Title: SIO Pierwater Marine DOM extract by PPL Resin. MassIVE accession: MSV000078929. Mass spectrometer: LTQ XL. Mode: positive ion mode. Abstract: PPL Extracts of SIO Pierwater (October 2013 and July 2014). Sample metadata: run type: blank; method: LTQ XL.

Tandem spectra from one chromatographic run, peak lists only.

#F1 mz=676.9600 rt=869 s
ABUNDANT: [645.4758	644.3817	658.6411	659.4241	633.4466	641.4151]
LESS ABUNDANT: [549.2850	603.3383	617.4315	632.3137	601.2704	615.5486	654.2560	573.3317	634.2760	602.3318	643.6308	465.3792	421.2925	646.5604	571.8531	613.5450]

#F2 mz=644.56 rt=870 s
ABUNDANT: [627.5241	613.4355	612.4199	601.4391	585.3443	626.3876	606.2188]
LESS ABUNDANT: [609.4000	600.2690	568.1854	413.4130	516.3993	584.3455	556.3065	583.5182	608.6611	594.6037	635.0789	569.8061	546.3292	432.0806	573.7883]

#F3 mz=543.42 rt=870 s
ABUNDANT: [511.2900	525.3320	499.2720	512.2022	467.1583]
LESS ABUNDANT: [483.5268	484.8203	534.0819	507.3831	415.3053	479.2723	481.1486	526.3515	469.1433	500.3215	508.3323	417.2720	497.3279]
LOW ABUNDANCE: [521.4020	455.2666	457.4603	527.4606]

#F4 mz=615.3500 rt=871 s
ABUNDANT: [583.3353	597.2721	487.3257	555.2338	570.6552	571.4030	401.2703	553.2643]
LESS ABUNDANT: [539.0534	584.4250	577.3690	512.9376	587.5371	541.3116	582.5565	579.2980	599.7723	527.3994	359.3461	606.9202	593.4976	425.1927]

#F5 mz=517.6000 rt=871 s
ABUNDANT: [485.2264	499.3370	473.3452]
LESS ABUNDANT: [441.1608	500.3959	481.3232	486.4392	389.1893	457.3305	472.7125	474.2610	459.2162	471.3549	443.2626	458.1768	357.2102	303.2813	305.1467	460.1931	487.2979	455.0644]
LOW ABUNDANCE: [432.2399]

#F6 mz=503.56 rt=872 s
ABUNDANT: [471.3750	459.1702	472.2984	485.3079]
LESS ABUNDANT: [427.0658	375.2345	441.3362	486.3996	460.2423	443.3108	439.0779	467.3631	281.1543	429.3725	475.4754	444.5096	415.3480	442.2719	376.1562]
LOW ABUNDANCE: [421.2267	437.8310	453.1843]

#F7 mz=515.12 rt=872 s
ABUNDANT: [483.2971	497.2725]
LESS ABUNDANT: [471.4171	482.3553	470.6967	496.4092	455.3871	479.4116	439.3830	453.4182	457.1143	387.3175	371.2610	427.2195	429.2468]
LOW ABUNDANCE: [395.3959	492.5410	481.7044	441.1234	379.2543	398.2538	452.5349]

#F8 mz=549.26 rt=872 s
ABUNDANT: [517.3590	531.1732	505.3896	490.9764	504.7340]
LESS ABUNDANT: [516.6140	421.4207	475.1936	513.2534	489.1990	487.4047	532.2100	473.4652	485.2635	510.8069	518.4647	417.3477]
LOW ABUNDANCE: [404.3126	335.0860	540.0910	459.3022	393.2039]

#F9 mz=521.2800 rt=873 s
ABUNDANT: [489.2475	503.2787	477.1979]
LESS ABUNDANT: [461.2230	485.3310	393.3185	445.2581	459.1183	491.4387	447.3657	504.3276	457.3327	463.0930	490.3281]
LOW ABUNDANCE: [462.3779	394.2032	335.0765	413.3232	419.0641	477.9356	446.7443	482.6957]

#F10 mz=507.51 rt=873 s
ABUNDANT: [475.2359	489.3239	463.2459	433.3575	447.2708]
LESS ABUNDANT: [490.3660	464.3668	476.2468	445.2498	471.3792	448.2571	461.3386	449.2879	379.2051	418.9554	430.8874	417.0396	446.2523	470.4728	295.1950	431.7680	235.0275]

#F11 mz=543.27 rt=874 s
ABUNDANT: [511.4055	525.2367	499.2448]
LESS ABUNDANT: [507.2632	466.8134	467.4638	415.3034	484.5827	483.4654	469.3618	481.6878	533.8871	482.7546	331.2900	441.2709	397.3556	512.4415	439.4075	329.2219	515.4306	457.2833	493.5021]

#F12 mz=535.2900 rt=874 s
ABUNDANT: [503.3825	517.1949	491.2579]
LESS ABUNDANT: [499.2964	407.2848	473.3359	475.1281	502.6669	461.2515	447.3763	459.1140	476.5412	477.3422	431.3397	323.2032	389.2351	504.3640	518.9134	513.3731]
LOW ABUNDANCE: [419.3828	525.8351	359.3708]

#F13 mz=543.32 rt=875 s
ABUNDANT: [511.2360	525.2870	466.9536	499.3742	481.3604	507.3724]
LESS ABUNDANT: [469.3602	526.5732	415.2196	512.4012	483.3391	463.1247	425.0615	500.2962	485.1237	441.3188	513.4250	451.2618	479.3334	349.1931	497.5262	455.4956]

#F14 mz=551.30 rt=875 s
ABUNDANT: [519.1913	533.2368	507.3010]
LESS ABUNDANT: [423.3422	492.7402	491.2922	474.9578	477.3214	520.3248	489.2433	542.9246	405.1484	515.0167	449.1580	512.9076]
LOW ABUNDANCE: [508.3809	488.2834	475.5730	409.2012	523.3743	387.4058	534.1436]

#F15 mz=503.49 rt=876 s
ABUNDANT: [471.2726	485.3138	459.2917	427.0996]
LESS ABUNDANT: [375.0325	472.3598	442.9239	460.2663	280.9644	486.4089	429.3394	441.1781	445.0594	415.3093	467.4210	421.2851	453.4022	443.7018	373.2473]
LOW ABUNDANCE: [410.2833	457.1405	347.1365]

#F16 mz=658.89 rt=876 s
ABUNDANT: [627.4432	640.6188	626.3566	641.5262	614.4235	582.1583	623.5089]
LESS ABUNDANT: [629.5927	583.2712	620.3958	531.4921	615.3828	530.6221	447.1553	601.0853	446.2936	609.5700	636.4108	443.2386	597.5180	445.3629	570.5922]

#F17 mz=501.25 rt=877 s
ABUNDANT: [469.2211	483.3891	457.1977	441.2885]
LESS ABUNDANT: [425.2136	439.3834	373.3225	442.7343	427.2221	471.3150	465.2780	484.3695	413.5092	472.8000	463.4083	437.3504	470.4763	492.2961	451.3920	369.0799	443.3658	450.5153]

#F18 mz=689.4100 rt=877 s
ABUNDANT: [657.4560	645.0860	671.1282	653.3748	613.1431]
LESS ABUNDANT: [561.3926	671.7617	527.3813	629.5255	477.2698	603.4113	680.5209	630.8295	650.8870	475.2097	643.9468	658.2650	509.2125	601.1448	545.5934	660.4645	499.0446]

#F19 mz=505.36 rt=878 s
ABUNDANT: [473.2482	487.3060]
LESS ABUNDANT: [446.8701	469.4187	443.2973	461.4205	488.3946	428.9475	445.2390	431.3693	467.2208	417.1958	235.0935	474.3849	376.8249]
LOW ABUNDANCE: [475.2851	281.1342	460.7400	432.2650	359.3878	419.3419	393.1199]

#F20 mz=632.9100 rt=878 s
ABUNDANT: [615.3776	601.3297	600.4691	614.3455	588.3115	569.2041	597.3697	589.5674	596.2346]
LESS ABUNDANT: [570.7899	547.3608	591.3275	573.4173	421.3140	557.4720	611.0148	624.2783	445.3806	505.4329	571.5790	417.3930	555.8850]

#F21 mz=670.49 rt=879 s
ABUNDANT: [638.3031	639.4630	542.3458]
LESS ABUNDANT: [652.4680	611.7988	627.4352	479.9589	632.0248	568.4614	620.0938	585.2749	607.5106	593.8958	572.6100	563.5648	634.8127	616.4222	649.1840	661.1923	653.4164	641.9438	626.0566]

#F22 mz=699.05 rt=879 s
ABUNDANT: [667.5207	681.4639	666.3522]
LESS ABUNDANT: [680.3055	663.3211	654.4417	571.2916	639.4211	485.5083	414.3247	622.6359	660.3860	535.3541	623.4037	655.3761	413.3420	635.4402	483.3484	637.4255	662.2502	484.6785	572.6519]

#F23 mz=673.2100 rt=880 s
ABUNDANT: [641.4405	628.8528	637.3807	640.2859	654.7749	655.4179]
LESS ABUNDANT: [596.6786	634.6894	545.4156	461.2304	643.1346	585.0958	627.6505	615.0130	459.1863	619.7137	598.4946	610.9431	650.7304	528.3853	585.8010	630.4426]

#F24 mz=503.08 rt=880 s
ABUNDANT: [471.2843	485.3674	459.2930	470.2121]
LESS ABUNDANT: [375.2658	429.3640	458.5464	467.4018	484.3733	441.3422	443.4229	426.4512	414.3509	415.2143	374.2346	401.2181	466.7661	281.2508	486.1047	427.1445	493.4240	445.3116]

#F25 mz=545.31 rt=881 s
ABUNDANT: [501.1574	513.3840	527.3047	486.9096	469.1622]
LESS ABUNDANT: [485.3196	417.3787	528.3449	514.4009	529.2554	516.7386	509.3340	415.2607	483.0845]
LOW ABUNDANCE: [500.5074	525.0554	425.2584	471.2986	503.5437	429.2084	499.5397	451.2494]

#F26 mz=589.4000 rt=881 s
ABUNDANT: [557.3549	571.2593	544.7967	530.9259	513.1730]
LESS ABUNDANT: [377.0974	572.3437	461.3195	545.7228	553.3909	515.2076	529.3323	501.3687	558.3051	375.2706	527.2900	547.6276	471.1786	431.3718	546.5069	399.3029	484.0232]

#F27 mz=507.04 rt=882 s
ABUNDANT: [475.3120	489.3729	474.2518	488.2318	463.2488]
LESS ABUNDANT: [447.3055	379.4352	490.4459	462.2959	445.3506	433.3185	418.3466	378.8156	431.3331	449.1703	430.3012	471.3759	468.6761]
LOW ABUNDANCE: [381.2600	375.2960	419.2965	417.1257]

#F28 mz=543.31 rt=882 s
ABUNDANT: [511.3878	525.3823	467.0419	499.4397]
LESS ABUNDANT: [507.3042	483.4542	493.2532	484.5134	512.4686	510.5527	527.7119	526.4709	455.5104	469.1887	505.1202	331.2261	413.3922	329.2908	453.3997	515.0270]
LOW ABUNDANCE: [498.5842	441.5069]

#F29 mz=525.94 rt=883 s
ABUNDANT: [493.2400	494.4017	508.4216	507.3314]
LESS ABUNDANT: [481.2568	397.3611	489.3371	463.3871	482.3359	449.2605	465.2675	437.3163	466.2307	490.3578	480.3870	487.4691	323.0789	451.2350	450.2673	436.4411	467.2983	435.1929]

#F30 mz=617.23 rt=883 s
ABUNDANT: [585.4130	573.3995	599.4488]
LESS ABUNDANT: [584.3842	572.5800	598.5046	488.9006	541.1080	581.4398	405.2673	515.5427	555.4058	601.3441	497.4814	529.2824	427.2002	489.5498	414.4052	403.2125	607.9941	557.2711	531.6599]
